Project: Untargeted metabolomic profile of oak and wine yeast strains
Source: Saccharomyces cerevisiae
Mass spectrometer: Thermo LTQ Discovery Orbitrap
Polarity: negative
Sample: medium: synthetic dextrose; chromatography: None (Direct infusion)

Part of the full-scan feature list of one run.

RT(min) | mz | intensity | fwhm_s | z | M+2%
0.51 | 173.104 | 3.6e4 | 5 | - | -
0.51 | 656.251 | 4.1e5 | 3 | - | -
0.51 | 656.502 | 2.8e5 | 3 | - | -
0.51 | 656.323 | 2.8e5 | 4 | - | -
0.51 | 164.081 | 1.1e5 | 2 | - | -
0.51 | 164.068 | 8.0e4 | 9 | - | -
0.51 | 164.073 | 7.2e4 | 4 | - | -
0.51 | 164.121 | 6.5e4 | 3 | - | -
0.51 | 72.925 | 5.9e4 | 7 | - | -
0.51 | 72.933 | 5.1e4 | 3 | - | -
0.51 | 311.295 | 3.0e4 | 4 | - | -
0.52 | 656.300 | 3.2e5 | 3 | - | -
0.52 | 656.179 | 2.8e5 | 4 | - | -
0.52 | 164.044 | 9.7e4 | 5 | - | -
0.52 | 72.936 | 6.2e4 | 3 | - | -
0.52 | 164.113 | 5.4e4 | 5 | - | -
0.52 | 679.460 | 4.9e4 | 4 | - | -
0.52 | 196.452 | 4.6e4 | 18 | - | -
0.52 | 72.932 | 4.4e4 | 3 | - | -
0.53 | 656.087 | 3.8e5 | 4 | - | -
0.53 | 198.987 | 4.5e4 | 5 | - | -
0.53 | 223.107 | 2.8e4 | 3 | - | -
0.53 | 81.643 | 2.4e4 | 6 | - | -
0.54 | 164.054 | 7.6e4 | 4 | - | -
0.54 | 72.927 | 5.8e4 | 4 | - | -
0.54 | 699.702 | 4.5e4 | 3 | - | -
0.54 | 485.908 | 4.0e4 | 6 | - | -
0.55 | 655.950 | 3.0e5 | 3 | - | -
0.55 | 656.609 | 9.2e4 | 2 | - | -
0.55 | 164.092 | 8.5e4 | 3 | - | -
0.55 | 164.066 | 8.3e4 | 2 | - | -
0.55 | 72.922 | 4.9e4 | 4 | - | -
0.55 | 164.026 | 4.5e4 | 4 | - | -
0.55 | 129.092 | 2.8e4 | 4 | - | -
0.55 | 97.030 | 3.2e4 | 5 | - | -
0.56 | 163.941 | 7.2e4 | 4 | - | -
0.56 | 87.312 | 3.8e4 | 14 | - | -
0.57 | 655.357 | 1.1e5 | 2 | - | -
0.57 | 163.908 | 9.0e4 | 3 | - | -
0.57 | 163.937 | 7.8e4 | 4 | - | -
